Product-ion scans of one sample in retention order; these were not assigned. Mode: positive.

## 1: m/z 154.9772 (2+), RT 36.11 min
149.972 100
131.961 78
69.961 11
67.054 8
167.982 7
109.101 4
154.977 4

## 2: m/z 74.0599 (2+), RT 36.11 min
74.060 100
57.034 32
56.050 15

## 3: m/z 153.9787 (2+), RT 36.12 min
148.973 100
130.963 78
109.989 32
68.963 24
153.979 11
86.973 9
128.000 9
171.989 7
70.942 6
94.967 5
88.952 5
76.957 3

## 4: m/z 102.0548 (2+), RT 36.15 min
56.050 100
84.044 27
102.055 21
60.045 8
58.073 6
57.070 6
74.060 5

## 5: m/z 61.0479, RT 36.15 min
61.048 100
61.042 17

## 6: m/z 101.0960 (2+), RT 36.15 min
57.070 100
59.061 38
55.055 31
119.019 13
56.050 8
60.045 8
59.049 7
53.003 7
72.081 5
84.044 4
83.049 3

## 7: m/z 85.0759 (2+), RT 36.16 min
85.076 100
68.050 31
58.065 13
67.054 13
90.431 2
57.034 2
80.030 2
104.560 2
81.785 2
56.821 2
93.365 2
97.659 2
97.054 2
57.070 2

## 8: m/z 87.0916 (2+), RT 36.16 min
87.092 100
70.065 56
72.937 4
59.049 3
59.061 3
90.948 3

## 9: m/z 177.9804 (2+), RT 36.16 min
118.967 100
135.970 66
177.981 45
154.965 43
153.981 37
133.991 28
159.970 12
136.954 11
136.978 9
195.991 6
88.022 6
172.975 6
59.930 5
160.045 5

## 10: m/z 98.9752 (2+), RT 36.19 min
56.965 100
98.975 48
116.986 44

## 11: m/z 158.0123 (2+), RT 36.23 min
116.972 100
98.975 44
116.986 40
152.969 40
134.996 23
134.959 9
131.995 9
93.956 7
57.935 7
170.980 6
75.945 4
175.985 4
56.965 3
153.007 3

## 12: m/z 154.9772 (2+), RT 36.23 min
149.972 100
131.961 73
69.961 11
67.054 7
167.982 5
109.101 4
154.977 4
172.988 3

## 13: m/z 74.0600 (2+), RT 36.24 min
74.060 100
57.034 28
56.050 15

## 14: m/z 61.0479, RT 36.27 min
61.048 100
61.042 18

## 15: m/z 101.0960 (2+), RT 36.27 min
57.070 100
59.061 37
55.055 33
119.019 12
60.045 9
59.049 8
56.050 7
53.003 6
72.081 5

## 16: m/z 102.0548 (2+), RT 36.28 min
56.050 100
84.044 32
102.055 23
60.045 9
57.070 6
58.073 6
74.060 5

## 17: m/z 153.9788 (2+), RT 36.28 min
148.973 100
130.963 77
109.989 34
68.963 27
86.973 13
153.979 11
128.000 9
171.989 8
94.967 6
70.942 6
88.952 5
166.984 4

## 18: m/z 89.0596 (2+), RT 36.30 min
89.060 100
58.029 17
72.081 16
72.044 7
71.069 5
67.359 4
78.976 3
75.815 3
67.043 3
50.967 3
67.400 3
62.844 2
54.968 2
51.404 2

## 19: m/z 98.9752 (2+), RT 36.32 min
56.965 100
98.975 51
116.986 43

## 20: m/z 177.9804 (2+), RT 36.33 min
118.967 100
135.970 71
177.981 57
154.965 49
153.981 38
133.991 28
159.970 13
136.954 11
172.975 9
195.991 8
136.978 7
59.930 7
88.022 6
160.046 6

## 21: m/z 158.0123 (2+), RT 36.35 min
116.972 100
98.975 43
116.986 39
152.969 38
134.996 23
131.995 9
134.958 8
57.935 7
93.956 7
170.980 6
175.985 4
75.945 4

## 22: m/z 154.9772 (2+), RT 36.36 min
149.972 100
131.961 72
69.961 10
167.982 7
67.054 7
109.101 5

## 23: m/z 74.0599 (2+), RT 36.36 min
74.060 100
57.034 29
56.050 14

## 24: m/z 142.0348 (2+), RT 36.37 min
119.019 100
142.035 73
137.030 31
160.045 23
101.008 15
124.024 8
118.035 6
136.045 5
118.987 5
118.967 5
116.972 3

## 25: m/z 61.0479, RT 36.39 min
61.048 100
61.042 18

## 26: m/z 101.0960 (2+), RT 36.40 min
57.070 100
59.061 32
55.055 31
119.019 14
60.045 8
59.049 8
56.050 8
53.003 6
72.081 5
84.044 4

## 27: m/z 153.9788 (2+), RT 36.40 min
148.973 100
130.963 74
109.989 31
68.963 25
128.000 12
86.973 12
153.980 9
88.952 7
94.967 6
70.942 6
171.989 6
166.984 4

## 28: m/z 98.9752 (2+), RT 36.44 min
56.965 100
98.975 51
116.986 43

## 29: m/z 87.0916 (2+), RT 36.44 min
87.092 100
70.065 58
59.061 4
72.937 3
59.049 3
90.948 3

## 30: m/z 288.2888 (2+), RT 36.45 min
240.909 100
222.898 55
264.908 50
282.920 38
271.263 30
229.896 23
247.907 21
306.919 10
57.070 9
263.911 8
113.638 7
222.421 6
168.668 6
189.352 6

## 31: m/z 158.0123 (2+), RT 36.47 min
116.972 100
98.975 46
116.986 43
152.969 40
134.996 23
134.959 8
131.995 8
57.935 7
93.956 6
170.980 6
175.985 5
75.945 5
56.965 4
153.007 3

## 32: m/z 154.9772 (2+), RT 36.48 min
149.972 100
131.961 77
69.961 12
67.054 8
167.982 7
109.101 4
113.951 4
154.977 4
172.988 3

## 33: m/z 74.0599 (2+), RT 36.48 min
74.060 100
57.034 30
56.050 14

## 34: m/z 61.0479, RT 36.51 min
61.048 100
61.042 17

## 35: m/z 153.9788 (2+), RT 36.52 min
148.973 100
130.963 77
109.989 34
68.963 26
153.979 12
86.973 11
128.000 9
94.967 7
171.989 6
88.952 6
70.942 6
112.952 3

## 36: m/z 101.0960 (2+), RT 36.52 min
57.070 100
59.061 40
55.055 33
119.019 11
56.050 8
59.049 8
60.045 8
53.003 7
72.081 6
83.049 4
84.044 4

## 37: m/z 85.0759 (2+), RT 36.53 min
85.076 100
68.050 31
58.065 22
67.054 15
57.070 4
66.705 2
59.723 2
53.003 2
89.306 2
80.671 2
56.016 2
90.810 2
70.253 2
67.555 2

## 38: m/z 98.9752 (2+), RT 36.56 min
56.965 100
98.975 49
116.986 42

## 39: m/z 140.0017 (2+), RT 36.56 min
98.975 100
116.986 92
134.996 47
116.972 19
56.965 14
153.007 5

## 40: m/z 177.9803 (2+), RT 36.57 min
118.967 100
135.970 69
154.965 49
177.981 47
153.981 37
133.991 31
159.970 12
172.975 9
136.954 9
195.992 7
136.978 7
88.021 7
59.930 6
160.045 6

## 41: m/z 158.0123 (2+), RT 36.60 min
116.972 100
98.975 46
116.986 40
152.969 39
134.996 24
131.995 9
134.959 9
93.956 7
57.935 7
170.980 6
75.945 5
175.985 5
56.965 3

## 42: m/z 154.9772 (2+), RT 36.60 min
149.972 100
131.961 77
69.961 11
67.054 7
167.982 7
109.101 5
172.988 3
113.951 3

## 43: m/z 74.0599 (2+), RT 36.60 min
74.060 100
57.034 33
56.050 13

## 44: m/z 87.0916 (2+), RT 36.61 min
87.092 100
70.065 54
59.049 4
59.061 4
90.948 4
72.937 4
53.039 2

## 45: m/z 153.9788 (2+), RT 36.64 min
148.973 100
130.963 73
109.989 33
68.963 26
86.973 11
153.979 11
128.000 10
94.967 7
171.989 6
88.952 6
70.942 5

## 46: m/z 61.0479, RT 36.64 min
61.048 100
61.042 17

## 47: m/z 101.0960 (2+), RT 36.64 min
57.070 100
59.061 38
55.055 32
119.019 13
60.045 9
56.050 8
53.003 8
59.049 7
72.081 6
84.044 3

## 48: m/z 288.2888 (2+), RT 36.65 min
240.909 100
222.898 67
282.919 40
271.263 36
229.896 36
264.909 30
247.906 23
214.589 8
228.899 7
243.238 7
266.937 6
239.911 6
71.086 6
246.897 6

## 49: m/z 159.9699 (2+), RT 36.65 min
118.967 100
154.965 41
142.035 11
133.991 9
136.954 8
59.930 8
95.951 8
172.975 7
178.056 6
119.019 6
177.981 5
77.941 5
150.969 4
116.972 3

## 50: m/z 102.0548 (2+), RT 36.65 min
56.050 100
84.044 31
102.055 21
60.045 9
57.070 6
58.073 5
74.060 5

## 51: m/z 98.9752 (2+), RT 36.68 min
56.965 100
98.975 49
116.986 43

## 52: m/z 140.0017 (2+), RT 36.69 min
98.975 100
116.986 86
134.996 54
116.972 22
56.965 15
153.007 5

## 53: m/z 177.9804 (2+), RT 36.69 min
118.967 100
135.970 67
177.981 53
154.965 48
153.981 40
133.991 33
159.970 12
136.954 12
172.975 10
136.978 9
88.021 8
195.991 7
160.045 4
59.930 4

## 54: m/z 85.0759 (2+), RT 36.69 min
85.076 100
68.050 35
58.065 18
67.054 18
57.070 4
104.197 2
52.511 2
65.727 2
80.713 2
70.284 2
58.232 2
50.367 2
62.430 2

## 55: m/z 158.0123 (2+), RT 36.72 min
116.972 100
98.975 41
116.986 40
152.969 39
134.996 20
134.959 9
131.995 8
57.935 8
93.956 6
170.980 6
75.945 5
175.985 4

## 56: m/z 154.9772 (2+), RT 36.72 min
149.972 100
131.961 79
69.961 11
67.054 7
167.982 6
109.101 4
172.988 4
154.977 3
113.951 3

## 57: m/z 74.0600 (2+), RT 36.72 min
74.060 100
57.034 36
56.050 14

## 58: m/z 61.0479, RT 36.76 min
61.048 100
61.042 17

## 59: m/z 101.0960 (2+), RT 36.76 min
57.070 100
59.061 37
55.055 33
119.019 13
60.045 9
53.003 7
59.049 7
56.050 5
72.081 5
84.044 4

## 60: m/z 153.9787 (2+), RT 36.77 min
148.973 100
130.963 78
109.989 34
68.963 26
153.979 12
86.973 12
128.000 9
94.967 7
70.942 6
88.952 5
171.989 5
135.970 3

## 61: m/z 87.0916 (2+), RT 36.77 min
87.092 100
70.065 56
59.049 4
59.061 4
90.948 3
72.937 3

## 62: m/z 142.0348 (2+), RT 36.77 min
119.019 100
142.035 70
137.029 34
160.045 25
101.008 19
118.035 7
124.024 6
118.967 5
118.988 4
136.045 4
116.972 3

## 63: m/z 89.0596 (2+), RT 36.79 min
89.060 100
58.029 16
72.081 12
72.044 6
71.069 6
92.911 3
81.431 3
68.606 3
76.933 3
55.055 3
52.957 2
54.002 2
90.979 2
87.497 2

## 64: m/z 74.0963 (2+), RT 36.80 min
74.096 100
57.034 8
56.050 4

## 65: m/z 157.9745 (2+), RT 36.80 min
116.972 100
98.975 43
152.969 38
116.986 36
134.996 22
134.958 9
131.995 8
93.956 7
57.935 6
170.980 6
75.945 5
175.985 5

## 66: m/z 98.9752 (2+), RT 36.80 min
56.965 100
98.975 50
116.986 46

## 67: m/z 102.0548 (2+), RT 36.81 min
56.050 100
84.044 30
102.055 20
60.045 8
57.070 6
58.073 5
74.060 4

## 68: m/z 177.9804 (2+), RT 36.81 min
118.967 100
135.970 73
154.965 54
177.981 50
153.981 41
133.991 31
136.954 12
159.970 11
88.022 8
136.978 7
195.991 7
172.975 6
160.045 6
59.930 5

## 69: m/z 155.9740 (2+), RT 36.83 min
132.958 100
150.969 69
111.984 36
70.958 32
72.937 9
155.974 8
129.995 6
173.985 6
88.968 6
90.948 4

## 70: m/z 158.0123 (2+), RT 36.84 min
116.972 100
98.975 41
152.969 39
116.986 38
134.996 22
131.995 9
134.958 9
57.935 8
93.956 7
170.980 6
75.945 5
175.985 4

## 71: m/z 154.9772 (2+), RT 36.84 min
149.972 100
131.961 77
69.961 11
67.054 8
167.982 6
109.101 4
113.950 3
154.977 3

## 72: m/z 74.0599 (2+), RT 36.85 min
74.060 100
57.034 31
56.050 13

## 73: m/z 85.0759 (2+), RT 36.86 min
85.076 100
68.050 33
58.065 13
67.054 11
57.070 5
65.039 3
74.411 2
104.078 2
88.044 2
53.437 2

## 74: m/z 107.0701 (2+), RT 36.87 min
89.060 100
63.044 7
107.070 4
79.054 4
85.920 4
118.038 4
103.766 3
96.793 3
102.267 3
86.867 3
86.251 3
104.326 3
76.316 3
99.817 3

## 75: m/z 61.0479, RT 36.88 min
61.048 100
61.042 18

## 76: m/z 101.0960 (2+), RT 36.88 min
57.070 100
59.061 34
55.055 30
119.019 11
56.050 8
60.045 7
59.049 6
53.003 5
72.081 4
83.049 3

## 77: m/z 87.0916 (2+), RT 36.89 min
87.092 100
70.065 57
59.061 4
90.948 4
59.049 3
72.937 3

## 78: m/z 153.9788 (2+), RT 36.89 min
148.973 100
130.963 77
109.989 32
68.963 27
86.973 13
128.000 11
153.980 9
171.989 8
94.967 7
70.942 6
88.952 5
166.984 5
76.957 4
135.970 3

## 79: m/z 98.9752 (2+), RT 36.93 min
56.965 100
98.975 47
116.986 44

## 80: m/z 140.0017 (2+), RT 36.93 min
98.975 100
116.986 92
134.996 55
116.972 22
56.965 16
153.007 5

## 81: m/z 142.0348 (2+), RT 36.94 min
119.019 100
142.035 72
137.029 31
160.045 22
101.008 17
118.967 7
124.024 7
118.035 6
136.045 5
118.987 5
116.972 4

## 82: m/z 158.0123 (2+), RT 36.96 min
116.972 100
98.975 44
116.986 38
152.969 38
134.996 22
131.995 9
134.958 8
57.935 7
93.956 7
170.980 5
75.945 5
175.985 5
56.965 3

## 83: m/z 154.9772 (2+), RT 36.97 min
149.972 100
131.961 78
69.961 11
67.054 7
167.982 7
109.101 4
154.977 4

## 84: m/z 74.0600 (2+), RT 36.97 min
74.060 100
57.034 30
56.050 15

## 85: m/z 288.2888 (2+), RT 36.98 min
240.909 100
222.898 69
282.919 53
264.909 48
229.895 33
247.906 30
271.262 16
246.909 14
306.920 12
305.923 5
204.888 5
263.912 4
69.070 4
239.913 3

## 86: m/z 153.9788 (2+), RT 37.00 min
148.973 100
130.963 72
109.989 33
68.963 24
86.973 11
128.000 11
153.979 10
88.952 6
171.989 6
94.967 6
70.942 6
166.984 4

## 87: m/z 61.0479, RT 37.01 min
61.048 100
61.042 17

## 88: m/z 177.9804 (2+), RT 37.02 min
118.967 100
135.970 69
177.981 49
154.965 48
153.981 36
133.991 27
159.970 12
136.954 9
195.991 8
136.978 7
172.975 6
88.021 5
59.930 5
95.951 4

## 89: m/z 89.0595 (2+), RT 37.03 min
89.060 100
72.044 16
58.029 15
55.055 7
72.081 7
71.068 6
87.004 5
70.958 4
79.784 3
99.160 3
84.531 3
71.615 3
104.687 3
103.404 3

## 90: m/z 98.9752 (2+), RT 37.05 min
56.965 100
98.975 46
116.986 43

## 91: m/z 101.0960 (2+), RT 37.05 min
57.070 100
59.061 36
55.055 32
119.019 10
60.045 8
53.003 8
59.049 7
56.050 6
72.081 6
84.044 3
83.049 3

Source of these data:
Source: Mus musculus
Acquired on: Thermo Exactive Plus Orbitrap
Sample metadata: treatment: cystine starvation plus LPS; time: 9 h; genotype: wild type; material: bone marrow-derived macrophages; method: HILIC, positive mode; chromatography: HILIC; XBridge BEH Amide (150 x 2.1mm, 2.5um)
Dataset: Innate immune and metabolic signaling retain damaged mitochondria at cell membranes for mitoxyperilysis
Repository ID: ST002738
